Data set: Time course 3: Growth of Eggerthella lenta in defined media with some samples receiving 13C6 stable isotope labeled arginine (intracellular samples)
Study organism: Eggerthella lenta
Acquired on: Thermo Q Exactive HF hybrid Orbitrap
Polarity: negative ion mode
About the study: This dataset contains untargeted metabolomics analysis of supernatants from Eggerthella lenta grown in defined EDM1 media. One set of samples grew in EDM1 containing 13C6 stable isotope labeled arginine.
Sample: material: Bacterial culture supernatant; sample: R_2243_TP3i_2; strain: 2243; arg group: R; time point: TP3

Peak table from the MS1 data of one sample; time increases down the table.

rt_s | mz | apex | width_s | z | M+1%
507 | 207.9187 | 4.3e4 | 14 | - | -
507 | 161.9137 | 4.2e4 | 18 | - | -
507 | 153.8685 | 2.4e4 | 13 | - | -
507 | 367.9068 | 2.0e4 | 20 | - | -
507 | 170.8710 | 1.9e4 | 13 | - | -
507 | 332.8697 | 1.5e4 | 13 | - | -
507 | 98.9069 | 1.4e4 | 20 | - | -
507 | 209.9192 | 1.2e4 | 7 | - | -
507 | 237.8977 | 1.2e4 | 30 | - | -
508 | 119.9470 | 7.2e4 | 16 | - | -
508 | 134.8650 | 5.8e4 | 11 | - | -
508 | 164.9571 | 5.7e4 | 16 | - | -
508 | 229.9011 | 3.6e4 | 16 | - | -
508 | 165.8945 | 3.1e4 | 20 | - | -
508 | 188.9333 | 2.9e4 | 19 | - | -
508 | 136.8631 | 2.8e4 | 17 | - | -
508 | 162.8391 | 2.7e4 | 11 | - | -
508 | 192.9002 | 2.7e4 | 19 | - | -
508 | 189.8580 | 2.4e4 | 11 | - | -
508 | 215.8687 | 1.4e4 | 11 | - | -
508 | 146.9733 | 1.3e4 | 11 | - | -
508 | 229.8745 | 1.3e4 | 19 | - | -
508 | 191.9323 | 1.3e4 | 17 | - | -
508 | 252.9037 | 1.3e4 | 7 | - | -
509 | 132.8679 | 8.9e4 | 4 | - | -
509 | 136.8917 | 8.1e4 | 21 | - | -
509 | 258.9160 | 7.5e4 | 16 | - | -
509 | 326.9036 | 6.2e4 | 15 | - | -
509 | 180.8997 | 4.1e4 | 15 | - | -
509 | 196.8947 | 3.3e4 | 14 | - | -
509 | 394.8912 | 3.2e4 | 13 | - | -
509 | 146.9981 | 2.7e4 | 14 | - | -
509 | 170.8334 | 2.4e4 | 10 | - | -
509 | 316.9481 | 2.3e4 | 15 | - | -
509 | 148.9702 | 2.2e4 | 18 | - | -
509 | 239.9032 | 2.2e4 | 18 | - | -
509 | 232.9446 | 2.1e4 | 19 | - | -
509 | 260.9163 | 2.0e4 | 10 | - | -
509 | 168.8363 | 2.0e4 | 7 | - | -
509 | 408.8237 | 2.0e4 | 8 | - | -
509 | 328.9041 | 1.9e4 | 10 | - | -
509 | 386.8417 | 1.7e4 | 15 | - | -
509 | 197.8900 | 1.6e4 | 13 | - | -
509 | 312.8365 | 1.6e4 | 11 | - | -
509 | 104.9539 | 1.6e4 | 13 | - | -
509 | 155.8657 | 1.5e4 | 16 | - | -
509 | 275.9062 | 1.5e4 | 15 | - | -
509 | 172.8304 | 1.5e4 | 11 | - | -
509 | 254.9267 | 1.5e4 | 13 | - | -
509 | 147.9630 | 1.5e4 | 33 | - | -
509 | 212.9109 | 1.3e4 | 17 | - | -
509 | 182.8967 | 1.3e4 | 14 | - | -
509 | 349.8676 | 1.6e4 | 17 | - | -
509 | 196.8772 | 1.5e4 | 12 | - | -
509 | 281.8724 | 1.2e4 | 9 | - | -
510 | 164.0388 | 4.3e4 | 5 | - | -
511 | 148.0438 | 4.3e4 | 51 | - | -
511 | 358.9800 | 4.0e4 | 4 | - | -
511 | 349.0241 | 2.6e4 | 4 | - | -
511 | 205.0177 | 1.9e4 | 5 | - | -
511 | 159.9392 | 1.8e4 | 27 | - | -
511 | 333.0088 | 1.6e4 | 4 | - | -
512 | 331.9956 | 1.8e5 | 4 | 1 | 16
512 | 130.0510 | 1.4e5 | 15 | - | -
512 | 244.9869 | 1.3e5 | 4 | - | -
512 | 227.9846 | 9.7e4 | 4 | - | -
512 | 265.0209 | 9.2e4 | 4 | - | -
512 | 381.1007 | 9.2e4 | 4 | - | -
512 | 391.0561 | 8.6e4 | 4 | - | -
512 | 281.0369 | 8.5e4 | 5 | - | -
512 | 291.1312 | 8.5e4 | 2 | - | -
512 | 284.9798 | 7.3e4 | 4 | 1 | 16
512 | 200.9973 | 7.0e4 | 4 | - | -
512 | 285.9900 | 6.5e4 | 4 | - | -
512 | 203.0206 | 6.0e4 | 4 | - | -
512 | 290.9924 | 5.7e4 | 4 | - | -
512 | 182.9867 | 4.9e4 | 4 | - | -
512 | 243.0388 | 4.6e4 | 4 | - | -
512 | 146.0591 | 3.5e4 | 4 | - | -
512 | 381.0273 | 3.4e4 | 3 | - | -
512 | 459.0440 | 3.2e4 | 3 | - | -
512 | 449.0885 | 2.4e4 | 4 | - | -
512 | 119.9076 | 2.4e4 | 20 | - | -
512 | 181.0386 | 2.3e4 | 3 | - | -
512 | 230.9406 | 2.2e4 | 8 | - | -
512 | 246.9872 | 2.1e4 | 4 | - | -
512 | 147.9270 | 2.0e4 | 9 | - | -
512 | 298.0268 | 2.0e4 | 4 | - | -
512 | 143.9156 | 1.8e4 | 44 | - | -
512 | 323.9727 | 1.7e4 | 4 | - | -
512 | 135.0107 | 1.7e4 | 18 | - | -
512 | 229.0233 | 1.7e4 | 3 | - | -
512 | 109.0407 | 1.4e4 | 3 | - | -
512 | 268.9633 | 1.3e4 | 3 | - | -
512 | 175.9303 | 1.3e4 | 4 | - | -
512 | 208.0575 | 4.9e4 | 5 | - | -
512 | 249.9424 | 2.4e4 | 10 | - | -
512 | 263.9613 | 1.8e4 | 4 | - | -
512 | 212.1331 | 1.6e4 | 16 | - | -
512 | 352.9675 | 1.3e4 | 4 | - | -
512 | 89.0052 | 1.2e4 | 27 | - | -
513 | 238.8702 | 2.0e4 | 20 | - | -
514 | 115.9249 | 2.7e4 | 21 | - | -
514 | 116.9064 | 2.0e4 | 14 | - | -
514 | 272.0867 | 1.4e5 | 4 | - | -
514 | 188.9417 | 1.2e5 | 10 | 1 | 15
514 | 350.0295 | 4.0e4 | 3 | - | -
514 | 167.9795 | 3.9e4 | 6 | - | -
514 | 203.9367 | 3.1e4 | 10 | - | -
514 | 116.9304 | 2.9e4 | 16 | - | -
514 | 186.1137 | 1.2e4 | 10 | - | -
515 | 273.9902 | 1.6e5 | 4 | - | -
515 | 203.9603 | 1.3e5 | 7 | - | -
515 | 299.0475 | 1.2e5 | 5 | 1 | 10
515 | 223.9943 | 1.1e5 | 6 | - | -
515 | 245.9637 | 1.0e5 | 4 | - | -
515 | 175.0183 | 9.8e4 | 3 | - | -
515 | 262.9977 | 9.7e4 | 4 | - | -
515 | 161.9940 | 9.3e4 | 6 | - | -
515 | 290.9691 | 8.7e4 | 4 | - | -
515 | 159.9707 | 8.2e4 | 4 | - | -
515 | 367.0338 | 7.8e4 | 4 | - | -
515 | 376.9905 | 7.3e4 | 5 | - | -
515 | 186.9340 | 7.3e4 | 9 | - | -
515 | 217.0638 | 7.1e4 | 2 | - | -
515 | 341.9998 | 6.9e4 | 4 | - | -
515 | 436.0277 | 6.9e4 | 3 | - | -
515 | 185.9474 | 6.9e4 | 10 | - | -
515 | 350.0065 | 6.8e4 | 3 | - | -
515 | 211.9896 | 6.7e4 | 3 | - | -
515 | 242.9689 | 6.4e4 | 4 | - | -
515 | 141.9601 | 6.3e4 | 4 | - | -
515 | 243.9532 | 5.6e4 | 7 | - | -
515 | 368.0401 | 4.5e4 | 3 | - | -
515 | 340.0739 | 4.3e4 | 4 | - | -
515 | 193.9313 | 4.0e4 | 7 | - | -
515 | 163.9910 | 3.5e4 | 6 | - | -
515 | 408.0596 | 3.5e4 | 3 | - | -
515 | 297.9666 | 3.3e4 | 4 | - | -
515 | 142.9440 | 3.2e4 | 7 | - | -
515 | 143.9520 | 3.0e4 | 8 | - | -
515 | 330.9850 | 2.9e4 | 4 | - | -
515 | 438.0285 | 2.8e4 | 4 | - | -
515 | 312.9510 | 2.7e4 | 8 | - | -
515 | 147.0299 | 2.5e4 | 8 | - | -
515 | 307.0339 | 2.3e4 | 3 | - | -
515 | 259.9948 | 2.3e4 | 2 | - | -
515 | 312.9986 | 2.1e4 | 4 | - | -
515 | 411.9827 | 2.0e4 | 5 | - | -
515 | 165.0193 | 1.9e4 | 4 | - | -
515 | 504.0156 | 1.8e4 | 4 | - | -
515 | 264.9978 | 1.8e4 | 4 | - | -
515 | 426.0724 | 1.7e4 | 4 | - | -
515 | 258.9792 | 1.7e4 | 4 | - | -
515 | 327.9935 | 1.6e4 | 4 | - | -
515 | 195.9284 | 1.6e4 | 6 | - | -
515 | 175.0725 | 1.5e4 | 8 | - | -
515 | 307.0078 | 1.5e4 | 7 | - | -
515 | 201.9337 | 1.3e4 | 4 | - | -
515 | 85.9994 | 1.3e4 | 4 | - | -
515 | 393.9806 | 1.3e4 | 4 | - | -
515 | 113.9414 | 1.2e4 | 7 | - | -
515 | 61.2421 | 1.2e4 | 3 | - | -
516 | 298.9741 | 5.1e4 | 5 | - | -
516 | 72.0092 | 4.4e4 | 4 | - | -
516 | 105.0324 | 3.8e4 | 4 | - | -
516 | 382.0207 | 3.3e4 | 4 | - | -
516 | 202.0124 | 2.9e4 | 4 | - | -
516 | 247.0340 | 2.6e4 | 4 | - | -
516 | 78.9591 | 2.3e4 | 29 | - | -
516 | 246.9617 | 2.3e4 | 4 | - | -
516 | 389.0145 | 2.2e4 | 4 | - | -
516 | 300.9717 | 2.1e4 | 4 | - | -
516 | 360.9748 | 1.8e4 | 4 | - | -
516 | 304.0005 | 1.5e4 | 3 | - | -
516 | 359.9682 | 1.2e4 | 4 | - | -
517 | 104.0150 | 9.2e4 | 4 | - | -
517 | 61.9970 | 2.8e4 | 4 | - | -
517 | 291.9819 | 2.6e4 | 7 | - | -
517 | 184.9634 | 1.8e4 | 5 | - | -
517 | 104.0540 | 6.9e4 | 4 | - | -
517 | 240.0104 | 6.6e4 | 7 | - | -
517 | 189.9403 | 3.2e4 | 10 | - | -
517 | 190.0165 | 2.2e4 | 6 | - | -
517 | 282.9460 | 2.1e4 | 4 | - | -
517 | 229.9081 | 1.6e4 | 7 | - | -
517 | 329.9770 | 1.2e4 | 5 | - | -
518 | 249.9659 | 2.7e4 | 4 | - | -
518 | 307.9977 | 2.6e4 | 7 | - | -
518 | 298.9409 | 1.5e4 | 3 | - | -
518 | 220.9504 | 1.4e4 | 5 | - | -
519 | 232.0003 | 2.8e4 | 5 | - | -
519 | 271.9479 | 2.7e4 | 5 | - | -
519 | 146.9343 | 2.4e4 | 6 | - | -
519 | 317.9533 | 1.8e4 | 7 | - | -
519 | 116.9528 | 1.8e4 | 5 | - | -
519 | 339.9351 | 1.6e4 | 3 | - | -
519 | 146.9277 | 1.6e4 | 6 | - | -
519 | 144.8909 | 1.5e4 | 8 | - | -
519 | 238.8703 | 1.3e4 | 6 | - | -
